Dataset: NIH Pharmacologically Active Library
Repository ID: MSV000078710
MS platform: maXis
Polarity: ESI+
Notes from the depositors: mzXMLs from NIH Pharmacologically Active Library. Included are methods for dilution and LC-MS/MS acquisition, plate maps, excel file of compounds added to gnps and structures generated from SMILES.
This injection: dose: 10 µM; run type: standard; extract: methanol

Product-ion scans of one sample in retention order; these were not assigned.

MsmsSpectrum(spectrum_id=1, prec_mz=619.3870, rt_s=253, peak_list=[
    (292.2043, 100.0),
    (293.2050, 37.1),
    (315.9269, 9.8),
    (91.0498, 9.0),
    (229.0798, 8.4),
    (294.2300, 8.0),
    (406.3537, 7.6),
    (132.8835, 7.4),
    (135.8366, 7.4),
    (386.2778, 7.4),
    (199.0201, 7.1),
    (200.1476, 6.8),
    (457.8074, 6.8),
    (217.1441, 6.6),
    (339.9792, 6.6),
    (237.0344, 6.4),
    (162.8114, 6.3),
    (210.9187, 6.1),
    (264.9267, 6.1),
    (552.7120, 6.1),
    (362.1245, 5.9),
    (380.9565, 5.9),
    (263.0510, 5.6),
    (128.9551, 5.5),
    (267.0561, 5.3),
    (372.8728, 5.1),
    (617.2136, 5.1),
    (278.8741, 5.0),
    (290.2015, 5.0),
    (338.8351, 5.0),
    (226.1370, 4.7)
])

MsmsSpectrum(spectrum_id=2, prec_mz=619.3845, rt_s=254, peak_list=[
    (292.2013, 100.0),
    (293.2066, 27.7),
    (469.1237, 10.6),
    (327.3203, 10.4),
    (91.0535, 9.8),
    (385.1559, 9.4),
    (195.1556, 9.1),
    (396.2026, 8.9),
    (68.0615, 8.7),
    (247.2203, 8.7),
    (87.9897, 8.5),
    (124.0792, 8.5),
    (542.6414, 8.5),
    (440.8390, 8.3),
    (378.8538, 8.1),
    (292.3279, 7.9),
    (294.2129, 7.9),
    (332.2288, 7.9),
    (342.2362, 7.9),
    (388.0911, 7.1),
    (227.1288, 6.9),
    (293.1248, 6.9),
    (487.7827, 6.5),
    (359.8592, 6.4),
    (396.9002, 6.4),
    (475.0875, 6.4),
    (175.9369, 6.2),
    (517.2499, 6.2),
    (187.0746, 6.0),
    (218.9546, 6.0),
    (267.1374, 6.0),
    (558.0357, 6.0),
    (401.8284, 5.8),
    (204.1007, 5.2),
    (578.1353, 5.0),
    (501.0463, 4.6)
])

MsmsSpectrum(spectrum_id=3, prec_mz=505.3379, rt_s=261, peak_list=[
    (505.3333, 100.0),
    (298.1175, 11.5),
    (142.9943, 10.8),
    (411.1782, 10.6),
    (270.7669, 10.4),
    (250.1832, 10.2),
    (122.0676, 9.9),
    (298.1794, 9.9),
    (348.1490, 9.9),
    (410.8150, 9.7),
    (448.2413, 9.3),
    (161.0232, 9.0),
    (351.0070, 9.0),
    (413.8503, 9.0),
    (331.2134, 8.1),
    (213.0397, 7.7),
    (497.5501, 7.4),
    (503.3027, 7.4),
    (156.9426, 7.2),
    (210.1445, 7.2),
    (351.8764, 7.2),
    (289.1206, 7.0),
    (349.1822, 7.0),
    (437.2187, 7.0),
    (503.5662, 7.0),
    (379.9041, 6.3),
    (346.9245, 5.6),
    (202.0244, 5.2),
    (501.7679, 5.2),
    (357.3674, 4.7),
    (499.0030, 4.5),
    (431.4984, 3.2)
])

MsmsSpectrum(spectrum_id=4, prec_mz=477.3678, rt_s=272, peak_list=[
    (250.1768, 100.0),
    (251.1857, 20.0),
    (279.0072, 17.7),
    (265.0564, 16.9),
    (234.8669, 15.3),
    (288.9721, 15.3),
    (431.1104, 15.3),
    (327.1477, 14.9),
    (338.0260, 14.9),
    (337.9601, 14.5),
    (130.0128, 14.1),
    (204.1150, 14.1),
    (245.1250, 14.1),
    (387.2801, 13.7),
    (93.8766, 13.3),
    (353.8548, 12.9),
    (364.8340, 12.9),
    (389.0605, 12.9),
    (302.1592, 11.0),
    (402.2477, 11.0),
    (107.9667, 10.6),
    (229.9906, 10.6),
    (224.9056, 9.8),
    (349.1418, 8.6),
    (475.3047, 8.6),
    (380.9295, 7.8),
    (252.2404, 7.1),
    (423.6668, 5.1),
    (222.0047, 4.7)
])

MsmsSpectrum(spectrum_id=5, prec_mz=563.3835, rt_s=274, peak_list=[
    (299.0772, 100.0),
    (321.0024, 96.3),
    (531.0062, 96.3),
    (323.7470, 94.4),
    (368.9052, 83.3),
    (332.2213, 77.8),
    (316.8968, 74.1),
    (456.8750, 74.1),
    (523.2787, 74.1),
    (156.9776, 70.4),
    (240.1733, 70.4),
    (338.8386, 68.5),
    (388.1694, 68.5),
    (323.2279, 66.7),
    (153.9944, 64.8),
    (120.0812, 63.0),
    (339.0547, 63.0),
    (383.0415, 63.0),
    (561.3408, 63.0),
    (213.9967, 61.1),
    (291.1210, 57.4),
    (228.0084, 55.5),
    (337.1078, 55.5),
    (348.2568, 55.5),
    (544.5206, 55.5),
    (223.9304, 53.7),
    (250.1770, 53.7),
    (236.9546, 51.8),
    (358.8629, 50.0),
    (448.6925, 50.0),
    (474.2200, 44.4),
    (559.9319, 44.4),
    (466.5620, 42.6),
    (218.0895, 40.7),
    (440.9099, 24.1),
    (516.8016, 24.1)
])

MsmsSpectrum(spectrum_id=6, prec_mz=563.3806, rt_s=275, peak_list=[
    (81.0827, 100.0),
    (515.7750, 81.5),
    (96.9286, 77.7),
    (372.0352, 77.7),
    (281.9303, 75.9),
    (559.4611, 74.1),
    (448.7305, 72.2),
    (511.2151, 70.3),
    (271.1537, 68.5),
    (335.1956, 68.5),
    (280.0319, 66.7),
    (390.8681, 66.7),
    (561.4873, 66.7),
    (561.7975, 66.7),
    (176.0028, 62.9),
    (209.0035, 62.9),
    (251.1696, 62.9),
    (331.1955, 62.9),
    (356.8899, 62.9),
    (442.1353, 62.9),
    (338.1135, 61.1),
    (475.3086, 61.1),
    (328.1093, 59.3),
    (406.9756, 59.3),
    (435.2401, 59.3),
    (479.1741, 59.3),
    (509.9064, 57.4),
    (395.0346, 51.8),
    (193.0785, 50.0),
    (473.0764, 50.0),
    (544.2280, 50.0),
    (406.2852, 40.7),
    (409.2273, 37.0),
    (556.8231, 35.2),
    (184.2162, 33.3),
    (560.1769, 31.5)
])

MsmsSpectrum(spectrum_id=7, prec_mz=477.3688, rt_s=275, peak_list=[
    (250.1756, 100.0),
    (251.1207, 18.7),
    (251.1781, 18.0),
    (250.1329, 13.4),
    (87.9579, 12.2),
    (214.0928, 11.7),
    (224.1359, 11.7),
    (276.9329, 10.8),
    (277.9447, 10.8),
    (277.1416, 10.6),
    (154.8650, 10.4),
    (217.8867, 10.1),
    (252.1832, 10.1),
    (245.9700, 9.7),
    (132.0518, 9.0),
    (337.1407, 9.0),
    (182.0157, 8.8),
    (268.1826, 8.8),
    (335.1519, 8.5),
    (124.0348, 8.1),
    (167.0005, 8.1),
    (202.1886, 8.1),
    (168.1780, 7.6),
    (332.8493, 7.6),
    (236.2566, 6.7),
    (323.2351, 6.7),
    (364.8869, 6.5),
    (232.1839, 6.2),
    (249.1234, 5.8),
    (235.9660, 5.5),
    (233.8794, 4.6),
    (253.2052, 4.6),
    (199.1463, 4.4),
    (368.8785, 4.4),
    (186.2207, 2.5),
    (475.3042, 2.5)
])

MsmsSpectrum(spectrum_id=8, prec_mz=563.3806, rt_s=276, peak_list=[
    (563.3782, 100.0),
    (292.0217, 3.9),
    (226.7869, 3.6),
    (488.8294, 3.5),
    (488.1431, 3.4),
    (297.1237, 3.3),
    (155.0732, 3.2),
    (561.5676, 3.2),
    (228.1167, 3.1),
    (126.9827, 3.1),
    (289.1377, 2.8),
    (549.7723, 2.8),
    (337.1026, 2.7),
    (336.8302, 2.7),
    (542.9380, 2.7),
    (478.2988, 2.6),
    (528.8391, 2.6),
    (545.4221, 2.6),
    (558.3977, 2.6),
    (462.7821, 2.5),
    (514.6818, 2.5),
    (195.1000, 2.5),
    (262.9573, 2.5),
    (131.0816, 2.3),
    (251.1823, 2.3),
    (371.2525, 2.3),
    (557.0627, 2.3),
    (226.1190, 2.2),
    (251.1287, 2.2),
    (389.3978, 2.2),
    (431.2712, 2.2),
    (556.9594, 2.2),
    (345.8393, 2.1),
    (109.1050, 2.0),
    (314.1815, 2.0),
    (363.3677, 2.0)
])

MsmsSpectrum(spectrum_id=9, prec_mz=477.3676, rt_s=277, peak_list=[
    (250.1770, 100.0),
    (251.1784, 18.9),
    (251.1217, 14.4),
    (351.0370, 9.2),
    (128.9573, 8.3),
    (392.9447, 8.0),
    (214.0171, 7.8),
    (393.2841, 7.8),
    (473.4532, 7.5),
    (241.0626, 7.4),
    (220.0869, 7.1),
    (235.1535, 7.1),
    (282.0774, 6.8),
    (211.9692, 6.4),
    (233.8642, 6.4),
    (240.2227, 6.4),
    (101.0974, 6.1),
    (258.9543, 6.1),
    (418.9723, 6.0),
    (343.1905, 5.7),
    (475.2696, 5.7),
    (72.9662, 5.5),
    (285.1007, 5.5),
    (167.1497, 4.9),
    (246.1261, 4.9),
    (152.0738, 4.8),
    (245.9637, 4.6),
    (475.3000, 4.6),
    (252.1896, 3.5),
    (252.8728, 3.5),
    (327.8282, 3.5),
    (254.2610, 2.9),
    (472.2932, 2.9),
    (252.1295, 2.6),
    (262.1349, 2.6),
    (182.2279, 2.5)
])

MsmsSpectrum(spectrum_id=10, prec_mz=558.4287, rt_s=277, peak_list=[
    (305.1244, 100.0),
    (125.9530, 98.2),
    (381.9321, 98.2),
    (100.1112, 87.7),
    (252.1738, 84.2),
    (331.2245, 82.5),
    (218.8897, 79.0),
    (250.1708, 77.2),
    (113.9753, 75.4),
    (523.3198, 75.4),
    (487.3167, 71.9),
    (266.1396, 70.2),
    (257.1286, 64.9),
    (273.0547, 64.9),
    (313.1346, 64.9),
    (312.1597, 63.1),
    (554.4210, 61.4),
    (163.0070, 59.7),
    (331.1521, 59.7),
    (382.2162, 59.7),
    (199.0396, 57.9),
    (265.1599, 54.4),
    (286.8442, 52.6),
    (324.0372, 49.1),
    (370.8614, 49.1),
    (287.0769, 47.4),
    (149.9118, 42.1),
    (543.4019, 42.1),
    (541.9738, 38.6),
    (448.9878, 35.1),
    (310.9161, 24.6),
    (329.1268, 15.8)
])

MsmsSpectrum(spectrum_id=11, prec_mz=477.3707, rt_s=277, peak_list=[
    (250.1764, 100.0),
    (251.1767, 25.4),
    (475.2849, 13.0),
    (295.9872, 11.3),
    (202.2593, 9.8),
    (152.0321, 9.1),
    (264.9978, 8.6),
    (154.1327, 8.3),
    (442.9015, 8.3),
    (189.0945, 7.9),
    (251.1211, 7.6),
    (252.2274, 7.4),
    (311.1301, 7.4),
    (192.0179, 7.1),
    (249.9409, 7.1),
    (468.1324, 7.1),
    (276.9627, 6.9),
    (266.1460, 6.7),
    (150.9419, 6.6),
    (167.9406, 6.4),
    (214.0112, 5.9),
    (45.9256, 5.7),
    (206.9111, 5.7),
    (47.9560, 5.4),
    (261.0853, 5.4),
    (375.1513, 5.1),
    (475.3225, 5.1),
    (381.9631, 4.9),
    (184.9409, 4.7),
    (367.1831, 4.7),
    (217.2701, 4.4),
    (238.8457, 3.9),
    (247.1325, 3.9),
    (430.9942, 3.9),
    (311.1547, 3.7),
    (429.2770, 3.5)
])

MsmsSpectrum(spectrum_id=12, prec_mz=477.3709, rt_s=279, peak_list=[
    (250.1766, 100.0),
    (251.1787, 27.9),
    (209.9370, 14.4),
    (187.9851, 12.8),
    (249.1527, 12.8),
    (264.1659, 12.1),
    (252.1720, 11.4),
    (187.8459, 10.9),
    (230.9695, 10.2),
    (475.3393, 10.2),
    (200.9341, 9.8),
    (201.0328, 9.5),
    (256.9182, 9.5),
    (475.2953, 9.5),
    (401.8046, 9.3),
    (236.1558, 8.6),
    (258.9384, 8.4),
    (290.9616, 8.4),
    (313.1946, 8.4),
    (234.0135, 8.1),
    (242.9515, 8.1),
    (320.8564, 8.1),
    (367.0613, 8.1),
    (207.1089, 7.9),
    (430.3007, 7.9),
    (211.1298, 7.7),
    (443.2831, 7.7),
    (128.0346, 7.4),
    (241.1183, 7.4),
    (115.9194, 7.2),
    (166.1888, 6.7),
    (308.9050, 6.5),
    (224.9175, 6.3),
    (252.9584, 6.3),
    (157.8617, 6.0),
    (111.9109, 5.8)
])

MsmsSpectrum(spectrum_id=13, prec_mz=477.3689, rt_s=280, peak_list=[
    (250.1769, 100.0),
    (291.0399, 15.7),
    (251.1810, 14.3),
    (359.2520, 12.2),
    (133.0971, 11.1),
    (159.0620, 10.1),
    (343.0398, 10.1),
    (118.9673, 9.9),
    (209.9372, 9.9),
    (178.0794, 9.6),
    (354.9117, 9.4),
    (214.9852, 9.2),
    (369.1085, 9.0),
    (209.0384, 8.8),
    (261.0761, 8.8),
    (429.2643, 8.6),
    (302.1594, 8.2),
    (197.0484, 8.0),
    (331.2141, 7.8),
    (165.0772, 7.6),
    (217.0359, 7.3),
    (253.0219, 7.3),
    (272.8973, 7.3),
    (247.1204, 6.9),
    (475.2616, 6.3),
    (431.2967, 6.1),
    (306.8622, 5.7),
    (363.1824, 5.7),
    (430.2845, 5.7),
    (473.7744, 5.7),
    (409.7556, 5.5),
    (214.9006, 5.2),
    (215.1516, 5.2),
    (311.1763, 5.2),
    (249.1647, 5.0),
    (113.0869, 4.8)
])

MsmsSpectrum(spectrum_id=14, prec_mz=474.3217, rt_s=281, peak_list=[
    (250.1785, 100.0),
    (251.1776, 24.8),
    (284.9701, 15.9),
    (55.9051, 14.6),
    (157.2073, 14.3),
    (250.1144, 13.7),
    (357.3155, 13.7),
    (209.9689, 13.5),
    (250.3096, 13.2),
    (387.2294, 11.6),
    (329.3801, 11.3),
    (406.3742, 11.3),
    (371.2339, 11.1),
    (109.1031, 10.5),
    (228.8903, 10.5),
    (256.1565, 9.7),
    (345.9509, 9.7),
    (342.8481, 9.4),
    (429.2942, 9.2),
    (344.2796, 8.9),
    (351.8361, 8.9),
    (249.1239, 8.1),
    (288.3535, 8.1),
    (456.1315, 7.6),
    (168.8656, 7.3),
    (207.1262, 7.3),
    (247.1361, 7.0),
    (346.1323, 5.4),
    (203.1892, 4.6),
    (437.7941, 4.0),
    (251.8487, 3.8),
    (332.1240, 3.2)
])

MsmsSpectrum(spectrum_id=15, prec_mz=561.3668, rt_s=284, peak_list=[
    (561.3602, 100.0),
    (397.3719, 73.7),
    (251.9714, 72.4),
    (216.9328, 65.8),
    (342.8732, 63.1),
    (338.0109, 57.9),
    (219.1628, 52.6),
    (292.0827, 52.6),
    (466.4629, 52.6),
    (287.1442, 51.3),
    (534.5389, 50.0),
    (271.1470, 48.7),
    (391.9626, 48.7),
    (411.0531, 46.0),
    (382.0875, 44.7),
    (247.1324, 43.4),
    (348.0264, 43.4),
    (362.2075, 43.4),
    (283.8987, 42.1),
    (112.9829, 40.8),
    (140.9572, 39.5),
    (313.1696, 38.2),
    (359.2360, 38.2),
    (511.4444, 35.5),
    (362.8289, 31.6),
    (446.0485, 31.6),
    (189.0944, 25.0),
    (186.7969, 17.1)
])

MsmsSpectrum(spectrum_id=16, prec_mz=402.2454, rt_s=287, peak_list=[
    (100.1108, 100.0),
    (301.1176, 90.3),
    (233.1940, 81.5),
    (94.8858, 57.3),
    (176.0978, 56.3),
    (123.0427, 53.4),
    (262.9926, 50.5),
    (89.0251, 47.6),
    (164.9695, 47.6),
    (203.0838, 47.6),
    (229.2422, 47.6),
    (259.1003, 47.6),
    (191.0757, 46.6),
    (279.0401, 46.6),
    (333.0852, 45.6),
    (220.0809, 44.7),
    (302.1227, 44.7),
    (202.0781, 43.7),
    (219.1636, 43.7),
    (223.0674, 42.7),
    (254.0927, 42.7),
    (252.9233, 40.8),
    (257.0966, 40.8),
    (344.2235, 40.8),
    (140.1431, 39.8),
    (111.0114, 38.8),
    (171.0891, 38.8),
    (295.1078, 38.8),
    (198.0719, 37.9),
    (215.0899, 36.9),
    (271.1995, 36.9),
    (322.1302, 36.9),
    (173.0944, 35.9),
    (256.1241, 35.9),
    (271.1143, 35.9),
    (191.1143, 34.0)
])

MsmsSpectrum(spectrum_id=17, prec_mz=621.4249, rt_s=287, peak_list=[
    (493.5624, 100.0),
    (454.2240, 95.0),
    (240.9698, 93.3),
    (275.9565, 91.7),
    (305.1346, 88.3),
    (361.1287, 88.3),
    (469.1622, 80.0),
    (282.2043, 76.6),
    (544.9199, 73.3),
    (600.0127, 73.3),
    (251.1285, 66.6),
    (320.9524, 66.6),
    (466.6693, 66.6),
    (128.9595, 65.0),
    (279.2197, 63.3),
    (319.0831, 61.7),
    (358.1016, 61.7),
    (393.3589, 61.7),
    (445.2250, 61.7),
    (462.2725, 61.7),
    (341.2314, 60.0),
    (215.0986, 55.0),
    (618.1727, 51.7),
    (295.1864, 48.3),
    (376.0693, 46.7),
    (389.8494, 46.7),
    (475.8683, 45.0),
    (429.2356, 43.3),
    (388.8008, 41.7),
    (439.8446, 40.0),
    (192.9097, 25.0),
    (466.7940, 20.0),
    (320.9809, 15.0)
])

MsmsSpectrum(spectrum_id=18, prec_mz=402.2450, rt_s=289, peak_list=[
    (100.1107, 100.0),
    (259.1085, 85.4),
    (279.1131, 82.7),
    (301.1253, 67.5),
    (297.1213, 64.9),
    (123.0410, 61.8),
    (178.0730, 47.1),
    (219.0774, 45.0),
    (257.0875, 41.9),
    (302.1328, 39.8),
    (195.0775, 38.7),
    (266.1103, 38.7),
    (106.9185, 37.2),
    (241.1000, 36.6),
    (288.1064, 36.1),
    (381.8893, 35.1),
    (299.1357, 34.5),
    (219.0252, 33.0),
    (402.2448, 30.4),
    (100.0674, 29.8),
    (102.0905, 29.3),
    (162.0807, 29.3),
    (118.9779, 28.3),
    (232.0748, 27.8),
    (233.1951, 27.8),
    (135.1183, 27.2),
    (144.8689, 27.2),
    (208.0866, 26.2),
    (287.0978, 25.7),
    (99.0526, 25.1),
    (241.0533, 25.1),
    (252.0929, 25.1),
    (253.1008, 25.1),
    (313.3882, 25.1),
    (109.8693, 24.6),
    (329.8638, 24.6)
])

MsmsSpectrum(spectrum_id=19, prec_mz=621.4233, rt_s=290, peak_list=[
    (621.4182, 100.0),
    (431.4487, 2.9),
    (458.1562, 2.4),
    (382.1964, 2.3),
    (343.0096, 2.3),
    (338.1170, 2.2),
    (505.4886, 2.2),
    (365.3165, 2.1),
    (139.0753, 2.0),
    (488.2000, 2.0),
    (371.2369, 2.0),
    (401.6964, 1.9),
    (273.1697, 1.9),
    (437.4809, 1.8),
    (309.9865, 1.8),
    (100.9913, 1.8),
    (430.3002, 1.8),
    (616.4982, 1.7),
    (319.9084, 1.7),
    (593.8464, 1.6),
    (421.9023, 1.6),
    (433.4396, 1.6),
    (505.1441, 1.6),
    (550.4863, 1.6),
    (544.7479, 1.6),
    (267.0233, 1.5),
    (320.9417, 1.5),
    (421.1381, 1.5),
    (503.8209, 1.5),
    (618.3488, 1.5),
    (200.9197, 1.4),
    (202.0923, 1.4),
    (336.2348, 1.4),
    (366.4091, 1.4),
    (466.6907, 1.4),
    (545.4683, 1.4)
])

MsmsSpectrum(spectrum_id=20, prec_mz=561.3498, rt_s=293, peak_list=[
    (362.2700, 100.0),
    (219.1735, 90.5),
    (335.9975, 73.7),
    (154.0535, 68.4),
    (301.0284, 64.2),
    (363.2702, 63.1),
    (132.9935, 60.0),
    (354.8583, 58.9),
    (123.1187, 57.9),
    (153.0596, 54.7),
    (313.2224, 53.7),
    (102.0924, 51.6),
    (389.0244, 51.6),
    (239.0578, 49.5),
    (372.9223, 49.5),
    (558.3408, 46.3),
    (127.0745, 45.3),
    (401.1699, 45.3),
    (440.1242, 44.2),
    (256.9018, 43.2),
    (282.1407, 43.2),
    (355.2484, 43.2),
    (251.1726, 42.1),
    (495.9485, 42.1),
    (129.1019, 41.1),
    (173.1310, 40.0),
    (297.9147, 40.0),
    (306.9417, 38.9),
    (320.8132, 38.9),
    (322.2444, 36.8),
    (344.1015, 36.8),
    (371.2330, 36.8),
    (497.6610, 36.8),
    (502.2092, 36.8),
    (305.0580, 34.7),
    (390.0576, 34.7)
])

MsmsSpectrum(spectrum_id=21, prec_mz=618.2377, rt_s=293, peak_list=[
    (117.0893, 100.0),
    (535.3352, 96.5),
    (306.0740, 77.6),
    (404.8980, 77.6),
    (118.9475, 72.4),
    (217.0383, 72.4),
    (457.2321, 72.4),
    (467.9040, 70.7),
    (175.1271, 68.9),
    (171.0995, 67.2),
    (270.8946, 65.5),
    (301.1251, 65.5),
    (337.1222, 65.5),
    (533.7706, 62.1),
    (426.2223, 60.4),
    (593.7590, 60.4),
    (305.1137, 58.6),
    (574.2360, 58.6),
    (310.1126, 56.9),
    (302.8511, 53.5),
    (438.8474, 53.5),
    (542.4785, 53.5),
    (615.8636, 53.5),
    (484.8457, 51.7),
    (108.1300, 50.0),
    (489.0666, 50.0),
    (507.3429, 50.0),
    (589.8080, 50.0),
    (461.4510, 48.3),
    (608.6879, 44.8),
    (304.1097, 43.1),
    (526.1187, 43.1),
    (201.0551, 41.4),
    (393.2008, 37.9),
    (428.0281, 36.2),
    (487.3075, 36.2)
])

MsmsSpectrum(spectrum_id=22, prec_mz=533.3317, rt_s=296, peak_list=[
    (487.3170, 100.0),
    (533.3274, 78.7),
    (141.9750, 52.8),
    (327.9791, 45.4),
    (134.9863, 42.6),
    (356.8330, 42.6),
    (273.1004, 39.8),
    (455.0851, 39.8),
    (309.1283, 38.9),
    (207.9313, 38.0),
    (291.2599, 38.0),
    (299.9724, 38.0),
    (288.9478, 37.0),
    (199.0309, 34.3),
    (265.0396, 33.3),
    (330.1961, 33.3),
    (375.7641, 33.3),
    (433.9284, 33.3),
    (416.7705, 32.4),
    (485.1304, 32.4),
    (429.2641, 31.5),
    (430.2874, 31.5),
    (267.0426, 27.8),
    (442.4236, 26.9),
    (340.1510, 25.9),
    (475.2819, 25.0),
    (305.8023, 23.1),
    (353.0420, 23.1),
    (350.9843, 21.3),
    (430.2172, 20.4),
    (229.7335, 17.6),
    (445.2624, 16.7),
    (334.9802, 12.0),
    (198.1306, 10.2),
    (401.6721, 9.3),
    (288.1533, 4.6)
])

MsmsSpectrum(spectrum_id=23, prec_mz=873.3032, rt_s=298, peak_list=[
    (100.1112, 100.0),
    (406.1889, 91.5),
    (468.1122, 78.7),
    (470.1059, 55.2),
    (407.1994, 51.6),
    (469.1172, 29.9),
    (305.0756, 22.1),
    (408.1928, 22.1),
    (471.1285, 21.7),
    (321.2699, 18.2),
    (387.8321, 18.2),
    (458.0840, 17.8),
    (399.8278, 16.7),
    (100.0793, 15.3),
    (589.8083, 15.3),
    (370.2214, 14.9),
    (392.6566, 14.9),
    (539.2062, 14.9),
    (707.7291, 14.9),
    (101.1154, 14.6),
    (409.1829, 14.2),
    (242.1050, 13.9),
    (610.1180, 13.9),
    (626.5695, 13.9),
    (58.8936, 13.5),
    (404.1802, 13.2),
    (542.9703, 13.2),
    (413.8707, 12.8),
    (315.0994, 12.5),
    (747.2698, 12.1),
    (520.0872, 11.7),
    (829.9943, 11.7),
    (520.8591, 11.4),
    (79.9076, 11.0),
    (467.9946, 11.0),
    (482.0276, 10.7)
])

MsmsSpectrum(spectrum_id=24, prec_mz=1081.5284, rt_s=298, peak_list=[
    (406.1895, 100.0),
    (408.1898, 30.5),
    (407.1924, 26.5),
    (409.1934, 13.0),
    (618.0343, 7.0),
    (408.3741, 6.7),
    (310.2670, 5.8),
    (302.7854, 5.7),
    (405.2508, 5.7),
    (406.2571, 5.5),
    (245.1403, 5.4),
    (305.0547, 5.2),
    (806.6335, 5.2),
    (101.1154, 5.0),
    (896.7709, 4.9),
    (115.1470, 4.8),
    (821.2099, 4.8),
    (397.3601, 4.7),
    (675.8287, 4.7),
    (813.6868, 4.7),
    (100.1104, 4.6),
    (100.0475, 4.5),
    (329.3506, 4.5),
    (352.8704, 4.4),
    (376.4361, 4.4),
    (607.8536, 4.4),
    (315.1064, 4.3),
    (410.4239, 4.3),
    (406.0840, 4.1),
    (406.6985, 4.1),
    (405.3990, 4.0),
    (408.4424, 4.0),
    (563.1249, 4.0),
    (773.0114, 4.0),
    (843.7961, 3.9),
    (933.7719, 3.9)
])

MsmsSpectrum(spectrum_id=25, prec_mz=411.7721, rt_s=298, peak_list=[
    (100.1113, 100.0),
    (409.1914, 63.9),
    (298.1283, 35.5),
    (101.1152, 34.2),
    (254.1014, 30.5),
    (242.1035, 29.8),
    (255.1102, 29.0),
    (179.0807, 28.5),
    (178.0766, 27.0),
    (253.0982, 25.2),
    (202.0313, 21.3),
    (410.1945, 19.3),
    (241.0984, 12.7),
    (309.0594, 11.4),
    (279.0708, 11.3),
    (221.0891, 11.2),
    (180.0839, 10.3),
    (270.0977, 10.2),
    (269.0928, 10.0),
    (216.0458, 9.7),
    (271.1030, 9.1),
    (408.1863, 9.1),
    (243.1096, 9.0),
    (308.0681, 8.6),
    (165.0712, 8.5),
    (283.1039, 8.3),
    (252.0897, 8.0),
    (280.0813, 7.8),
    (227.0778, 7.7),
    (282.0988, 7.6),
    (266.0997, 7.5),
    (240.0859, 7.3),
    (229.0983, 7.1),
    (256.1149, 7.1),
    (297.1266, 7.1),
    (336.0974, 6.9)
])

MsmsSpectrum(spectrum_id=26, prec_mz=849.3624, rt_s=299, peak_list=[
    (406.1905, 100.0),
    (408.1897, 51.0),
    (407.1949, 49.9),
    (100.1124, 22.9),
    (277.0788, 11.1),
    (592.1846, 10.7),
    (409.1960, 10.6),
    (236.9670, 9.4),
    (538.8185, 9.2),
    (355.1476, 8.5),
    (371.1645, 8.3),
    (405.1990, 8.3),
    (410.1864, 8.3),
    (239.0809, 8.1),
    (266.0971, 8.1),
    (298.1309, 8.1),
    (681.3616, 8.1),
    (305.0828, 7.5),
    (601.6770, 7.5),
    (614.7190, 7.5),
    (704.8732, 7.1),
    (808.0115, 6.9),
    (380.2188, 6.8),
    (444.2139, 6.8),
    (285.1076, 6.6),
    (306.1127, 6.6),
    (533.7391, 6.6),
    (241.0998, 6.2),
    (695.4039, 6.2),
    (807.9711, 6.2),
    (299.2461, 6.1),
    (263.2124, 5.9),
    (696.7535, 5.9),
    (710.9261, 5.9),
    (76.0379, 5.7),
    (246.1137, 5.7)
])

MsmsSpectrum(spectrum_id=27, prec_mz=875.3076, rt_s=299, peak_list=[
    (470.1103, 100.0),
    (100.1100, 93.3),
    (406.1884, 67.3),
    (408.1914, 60.6),
    (468.1130, 57.2),
    (469.1179, 56.2),
    (407.1947, 48.1),
    (404.1801, 42.8),
    (472.1124, 33.6),
    (471.1087, 31.2),
    (100.1371, 27.4),
    (224.0020, 26.0),
    (190.7762, 24.5),
    (101.1152, 24.0),
    (407.2360, 23.6),
    (247.9877, 22.6),
    (520.7505, 21.6),
    (257.1096, 21.2),
    (445.3514, 20.7),
    (467.1385, 20.7),
    (383.1898, 19.7),
    (520.8596, 19.7),
    (297.1598, 19.2),
    (761.8849, 18.8),
    (161.1926, 18.3),
    (277.0987, 18.3),
    (465.9820, 17.8),
    (333.1055, 17.3),
    (390.1643, 17.3),
    (498.8168, 17.3),
    (591.2260, 17.3),
    (402.4272, 16.8),
    (261.8934, 16.3),
    (422.8231, 16.3),
    (616.8824, 16.3),
    (873.5177, 16.3)
])

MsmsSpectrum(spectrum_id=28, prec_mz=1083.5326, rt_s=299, peak_list=[
    (406.1884, 100.0),
    (408.1923, 43.1),
    (407.1904, 27.6),
    (409.1990, 12.4),
    (297.7193, 9.9),
    (399.0922, 9.7),
    (692.7034, 9.5),
    (480.8445, 9.3),
    (321.6984, 8.9),
    (363.4438, 8.8),
    (102.8885, 8.6),
    (862.7155, 8.0),
    (781.1738, 7.8),
    (321.0204, 7.7),
    (406.9076, 7.5),
    (405.4675, 7.3),
    (376.0118, 7.1),
    (406.2432, 7.1),
    (299.0774, 6.9),
    (639.7216, 6.9),
    (320.0654, 6.8),
    (631.3470, 6.8),
    (298.1350, 6.4),
    (329.3545, 6.4),
    (403.8499, 6.2),
    (410.1873, 6.2),
    (1061.7177, 6.2),
    (410.4202, 6.0),
    (337.1920, 5.8),
    (405.9887, 5.8),
    (651.3933, 5.8),
    (876.1021, 5.7),
    (333.2854, 5.5),
    (464.9171, 5.5),
    (526.3705, 5.5),
    (732.9322, 5.5)
])

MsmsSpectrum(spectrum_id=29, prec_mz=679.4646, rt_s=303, peak_list=[
    (679.4573, 100.0),
    (421.2073, 4.7),
    (257.1123, 3.2),
    (331.2107, 3.2),
    (149.0210, 2.8),
    (321.8156, 2.8),
    (371.2482, 2.7),
    (621.4030, 2.7),
    (414.8062, 2.6),
    (643.6733, 2.6),
    (559.4322, 2.6),
    (422.2087, 2.5),
    (487.2941, 2.5),
    (667.7197, 2.5),
    (644.6989, 2.5),
    (442.0134, 2.4),
    (445.9936, 2.4),
    (515.0740, 2.4),
    (273.1958, 2.3),
    (493.2526, 2.3),
    (277.1778, 2.3),
    (427.0484, 2.3),
    (503.3158, 2.2),
    (657.6146, 2.2),
    (676.2266, 2.2),
    (437.2040, 2.2),
    (662.6620, 2.2),
    (250.1421, 2.1),
    (449.4554, 2.1),
    (581.0286, 2.1),
    (169.0747, 2.1),
    (552.5941, 2.1),
    (108.9636, 2.0),
    (322.9342, 2.0),
    (391.7969, 2.0),
    (436.9729, 2.0)
])

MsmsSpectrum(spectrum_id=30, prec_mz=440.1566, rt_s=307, peak_list=[
    (178.0745, 100.0),
    (100.1121, 93.2),
    (268.1225, 65.7),
    (430.7590, 32.6),
    (404.1804, 31.4),
    (213.0468, 30.9),
    (239.0844, 30.9),
    (241.0986, 30.9),
    (277.0550, 30.9),
    (106.0436, 30.3),
    (304.0612, 30.3),
    (357.0405, 29.2),
    (103.9572, 28.6),
    (202.1122, 28.6),
    (305.0654, 27.4),
    (212.8935, 26.9),
    (263.0477, 26.9),
    (158.9715, 26.3),
    (315.0466, 26.3),
    (125.0990, 25.7),
    (268.0589, 25.7),
    (381.1935, 25.1),
    (171.0893, 24.6),
    (269.0965, 24.6),
    (179.0739, 24.0),
    (235.9906, 24.0),
    (278.0603, 23.4),
    (340.0342, 23.4),
    (200.9425, 22.9),
    (282.0808, 22.9),
    (296.9127, 22.9),
    (310.9127, 22.9),
    (352.0037, 22.9),
    (437.2056, 22.9),
    (234.9918, 22.3),
    (253.0976, 22.3)
])
